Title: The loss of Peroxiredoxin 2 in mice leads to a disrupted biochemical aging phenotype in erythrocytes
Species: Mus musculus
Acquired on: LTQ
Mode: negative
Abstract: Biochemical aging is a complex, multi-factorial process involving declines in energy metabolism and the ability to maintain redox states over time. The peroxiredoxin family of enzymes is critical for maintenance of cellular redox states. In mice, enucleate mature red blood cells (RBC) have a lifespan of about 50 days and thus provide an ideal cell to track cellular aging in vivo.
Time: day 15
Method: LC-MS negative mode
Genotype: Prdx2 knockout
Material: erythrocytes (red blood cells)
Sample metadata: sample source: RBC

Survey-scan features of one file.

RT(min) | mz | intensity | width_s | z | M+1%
1.04 | 320.4 | 3.0e3 | 3 | - | -
1.04 | 200.2 | 2.4e3 | 9 | - | -
1.07 | 274.9 | 1.2e3 | 6 | - | -
1.07 | 363.3 | 1.2e3 | 6 | - | -
1.08 | 216.1 | 1.5e3 | 4 | - | -
1.08 | 434.1 | 9.2e2 | 5 | - | -
1.08 | 295.1 | 9.2e2 | 4 | - | -
1.09 | 224.0 | 3.6e3 | 2 | - | -
1.09 | 330.5 | 2.1e3 | 30 | - | -
1.09 | 408.7 | 1.1e3 | 4 | - | -
1.10 | 316.5 | 2.0e3 | 16 | - | -
1.10 | 337.4 | 1.4e3 | 4 | - | -
1.10 | 305.3 | 9.7e2 | 1 | - | -
1.10 | 237.1 | 9.6e2 | 10 | - | -
1.10 | 302.9 | 1.2e4 | 3 | 1 | 16
1.10 | 212.2 | 8.4e3 | 2 | - | -
1.10 | 167.1 | 7.4e3 | 4 | - | -
1.10 | 197.0 | 6.8e3 | 4 | - | -
1.10 | 251.2 | 1.6e3 | 2 | - | -
1.10 | 240.1 | 9.6e2 | 8 | - | -
1.11 | 302.2 | 4.1e3 | 3 | - | -
1.11 | 196.2 | 4.0e3 | 2 | - | -
1.12 | 338.1 | 2.8e3 | 3 | 1 | 32
1.12 | 662.8 | 2.6e3 | 3 | - | -
1.12 | 235.0 | 2.4e3 | 3 | - | -
1.12 | 126.2 | 1.8e3 | 35 | - | -
1.13 | 325.2 | 2.0e3 | 3 | - | -
1.14 | 351.2 | 1.3e3 | 27 | - | -
1.15 | 111.2 | 2.4e3 | 3 | - | -
1.15 | 261.0 | 1.5e3 | 19 | - | -
1.16 | 422.8 | 2.0e3 | 2 | 1 | 35
1.16 | 298.4 | 1.0e3 | 2 | - | -
1.17 | 282.4 | 2.1e3 | 5 | - | -
1.17 | 287.2 | 1.0e3 | 8 | - | -
1.18 | 120.3 | 3.2e3 | 20 | - | -
1.18 | 381.0 | 1.7e3 | 3 | 1 | 29
1.19 | 378.2 | 9.1e2 | 4 | - | -
1.20 | 429.1 | 1.1e3 | 5 | - | -
1.20 | 312.8 | 9.1e2 | 2 | - | -
1.21 | 364.2 | 4.5e3 | 2 | 1 | 31
1.21 | 160.2 | 2.6e3 | 16 | - | -
1.22 | 226.1 | 1.4e3 | 8 | - | -
1.22 | 359.1 | 9.3e2 | 2 | - | -
1.23 | 355.0 | 2.1e3 | 3 | 1 | 35
1.23 | 244.2 | 1.5e3 | 16 | - | -
1.23 | 358.9 | 1.2e3 | 5 | - | -
1.23 | 263.2 | 1.1e3 | 5 | - | -
1.23 | 336.9 | 9.2e2 | 2 | - | -
1.23 | 268.0 | 1.0e3 | 5 | - | -
1.24 | 320.4 | 2.5e3 | 2 | 1 | 30
1.24 | 303.9 | 9.2e2 | 2 | - | -
1.25 | 286.3 | 1.1e3 | 2 | - | -
1.25 | 234.3 | 1.0e3 | 4 | - | -
1.25 | 314.8 | 9.2e2 | 12 | - | -
1.25 | 237.2 | 9.0e2 | 5 | - | -
1.26 | 372.2 | 1.1e3 | 3 | - | -
1.26 | 326.1 | 2.1e3 | 3 | - | -
1.26 | 235.1 | 1.1e3 | 4 | - | -
1.26 | 272.3 | 1.0e3 | 3 | - | -
1.26 | 301.1 | 9.2e2 | 9 | - | -
1.27 | 282.6 | 1.9e3 | 7 | - | -
1.27 | 566.1 | 1.3e3 | 4 | 1 | 48
1.27 | 327.0 | 1.2e3 | 5 | - | -
1.28 | 326.2 | 1.5e3 | 5 | - | -
1.28 | 533.0 | 1.4e3 | 4 | - | -
1.28 | 442.2 | 1.0e3 | 3 | - | -
1.30 | 360.2 | 1.2e3 | 2 | - | -
1.30 | 295.3 | 1.0e3 | 8 | - | -
1.30 | 204.1 | 1.0e3 | 15 | - | -
1.30 | 260.6 | 1.0e3 | 6 | - | -
1.32 | 994.6 | 3.8e3 | 1 | - | -
1.32 | 683.9 | 2.7e3 | 1 | - | -
1.32 | 699.9 | 2.5e3 | 2 | 1 | 66
1.32 | 694.2 | 1.9e3 | 2 | 1 | 19
1.32 | 745.7 | 1.5e3 | 2 | - | -
1.32 | 339.0 | 9.7e2 | 5 | - | -
1.32 | 680.6 | 9.3e2 | 3 | - | -
1.33 | 274.2 | 5.8e3 | 2 | 1 | 25
1.33 | 697.7 | 5.3e3 | 1 | - | -
1.33 | 540.1 | 5.0e3 | 2 | - | -
1.33 | 692.2 | 1.7e3 | 2 | 1 | 63
1.33 | 338.5 | 1.0e3 | 13 | - | -
1.33 | 744.9 | 1.0e3 | 3 | - | -
1.34 | 350.2 | 2.3e3 | 2 | - | -
1.36 | 327.4 | 9.4e2 | 5 | - | -
1.36 | 224.1 | 4.9e3 | 3 | - | -
1.36 | 246.9 | 1.5e3 | 6 | - | -
1.37 | 309.2 | 1.5e3 | 2 | - | -
1.37 | 230.2 | 1.2e3 | 4 | - | -
1.38 | 144.3 | 3.6e3 | 19 | - | -
1.38 | 286.4 | 1.7e3 | 4 | - | -
1.38 | 329.4 | 1.2e3 | 6 | - | -
1.38 | 237.1 | 1.0e3 | 5 | - | -
1.39 | 222.9 | 1.1e4 | 2 | - | -
1.39 | 328.3 | 2.0e3 | 4 | - | -
1.39 | 194.1 | 4.5e3 | 3 | - | -
1.39 | 402.3 | 3.5e3 | 2 | 1 | 32
1.39 | 437.0 | 1.9e3 | 2 | 1 | 34
1.39 | 326.9 | 1.2e3 | 3 | - | -
1.40 | 267.0 | 6.9e3 | 2 | 1 | 21
1.40 | 178.2 | 3.7e3 | 8 | - | -
1.40 | 193.2 | 3.2e3 | 2 | - | -
1.40 | 217.0 | 2.5e3 | 3 | - | -
1.40 | 289.2 | 2.2e3 | 2 | - | -
1.40 | 222.3 | 2.1e3 | 9 | - | -
1.40 | 266.4 | 1.6e3 | 3 | - | -
1.40 | 285.3 | 1.2e3 | 7 | - | -
1.41 | 130.2 | 6.4e3 | 2 | - | -
1.41 | 300.5 | 1.6e3 | 3 | - | -
1.41 | 299.3 | 1.4e3 | 5 | - | -
1.41 | 264.3 | 1.2e3 | 6 | - | -
1.41 | 375.1 | 1.2e3 | 2 | - | -
1.42 | 407.0 | 4.7e3 | 3 | 1 | 19
1.42 | 316.7 | 2.6e3 | 9 | - | -
1.42 | 372.8 | 1.5e3 | 3 | - | -
1.42 | 459.1 | 1.5e3 | 1 | 1 | 28
1.42 | 376.2 | 1.2e3 | 2 | - | -
1.43 | 206.2 | 1.5e3 | 4 | - | -
1.43 | 274.9 | 9.1e2 | 5 | - | -
1.45 | 207.1 | 2.7e3 | 5 | - | -
1.45 | 244.8 | 2.6e3 | 5 | - | -
1.45 | 216.2 | 1.4e3 | 11 | - | -
1.45 | 292.3 | 9.7e2 | 4 | - | -
1.45 | 377.0 | 8.4e3 | 2 | - | -
1.46 | 285.7 | 2.8e3 | 1 | 1 | 27
1.46 | 329.5 | 1.6e3 | 2 | - | -
1.46 | 258.6 | 1.0e3 | 6 | - | -
1.47 | 308.0 | 1.2e3 | 2 | - | -
1.47 | 307.1 | 9.2e2 | 6 | - | -
1.48 | 282.5 | 1.9e3 | 5 | - | -
1.49 | 512.1 | 1.2e3 | 2 | - | -
1.49 | 252.3 | 1.2e3 | 6 | - | -
1.49 | 286.4 | 1.2e3 | 2 | - | -
1.49 | 299.1 | 1.1e3 | 9 | - | -
1.49 | 362.7 | 8.9e2 | 3 | - | -
1.50 | 315.4 | 9.4e2 | 3 | - | -
1.50 | 263.0 | 9.0e2 | 7 | - | -
1.51 | 261.1 | 1.9e3 | 6 | - | -
1.51 | 328.7 | 1.4e3 | 6 | - | -
1.51 | 285.1 | 1.0e3 | 6 | - | -
1.52 | 228.1 | 4.8e3 | 3 | - | -
1.52 | 244.2 | 1.4e3 | 6 | - | -
1.52 | 144.3 | 3.5e3 | 13 | - | -
1.52 | 302.1 | 2.9e3 | 2 | 1 | 33
1.52 | 267.1 | 2.0e3 | 3 | - | -
1.53 | 378.2 | 2.8e3 | 2 | 1 | 35
1.53 | 293.1 | 9.9e2 | 10 | - | -
1.54 | 363.1 | 5.3e3 | 2 | - | -
1.54 | 237.2 | 2.4e3 | 2 | - | -
1.54 | 242.2 | 1.5e3 | 5 | - | -
1.55 | 344.6 | 9.4e2 | 4 | - | -
1.55 | 355.2 | 1.4e3 | 2 | - | -
1.56 | 259.1 | 3.4e3 | 2 | - | -
1.56 | 222.3 | 2.6e3 | 4 | - | -
1.57 | 250.3 | 1.4e3 | 3 | - | -
1.57 | 353.2 | 1.1e3 | 2 | - | -
1.58 | 228.4 | 2.1e3 | 6 | - | -
1.58 | 160.3 | 2.2e3 | 13 | - | -
1.58 | 282.4 | 1.5e3 | 14 | - | -
1.61 | 156.3 | 2.1e3 | 11 | - | -
1.61 | 416.8 | 1.2e3 | 3 | 1 | 16
1.61 | 252.4 | 1.2e3 | 3 | - | -
1.62 | 351.1 | 1.1e3 | 3 | - | -
1.63 | 420.1 | 2.9e3 | 4 | 1 | 31
1.63 | 250.7 | 1.1e3 | 4 | - | -
1.64 | 286.5 | 1.1e3 | 2 | - | -
1.64 | 344.7 | 1.1e3 | 3 | - | -
1.65 | 266.3 | 1.2e3 | 6 | - | -
1.65 | 286.8 | 9.1e2 | 7 | - | -
1.65 | 328.7 | 1.3e3 | 15 | - | -
1.66 | 236.2 | 2.1e3 | 2 | - | -
1.67 | 190.2 | 3.6e3 | 9 | - | -
1.67 | 258.2 | 1.2e3 | 6 | - | -
1.68 | 398.2 | 3.2e3 | 2 | 1 | 27
1.68 | 662.1 | 3.0e3 | 2 | 1 | 25
1.68 | 316.8 | 2.6e3 | 12 | - | -
1.68 | 228.1 | 2.2e3 | 3 | - | -
1.68 | 381.0 | 1.2e3 | 2 | 1 | 40
1.70 | 251.2 | 3.2e3 | 2 | - | -
1.71 | 237.1 | 1.2e3 | 5 | - | -
1.71 | 266.8 | 1.2e3 | 4 | - | -
1.72 | 443.1 | 2.9e3 | 2 | - | -
1.72 | 444.1 | 1.5e3 | 2 | - | -
1.72 | 203.0 | 1.5e3 | 8 | - | -
1.72 | 383.3 | 1.1e3 | 2 | - | -
1.73 | 329.6 | 9.7e2 | 10 | - | -
1.74 | 303.0 | 1.0e3 | 4 | - | -
1.75 | 216.3 | 1.0e3 | 9 | - | -
1.75 | 421.0 | 1.5e3 | 2 | - | -
1.75 | 286.4 | 1.4e3 | 5 | - | -
1.75 | 242.2 | 1.3e3 | 3 | - | -
1.75 | 485.2 | 1.0e3 | 1 | 1 | 21
1.77 | 397.1 | 1.1e3 | 2 | - | -
1.78 | 312.6 | 1.0e3 | 4 | - | -
1.78 | 268.6 | 9.5e2 | 3 | - | -
1.78 | 206.2 | 9.4e2 | 14 | - | -
1.78 | 144.3 | 4.5e3 | 25 | - | -
1.80 | 390.1 | 2.3e3 | 3 | 1 | 34
1.80 | 260.9 | 1.4e3 | 4 | - | -
1.81 | 457.0 | 1.2e3 | 2 | - | -
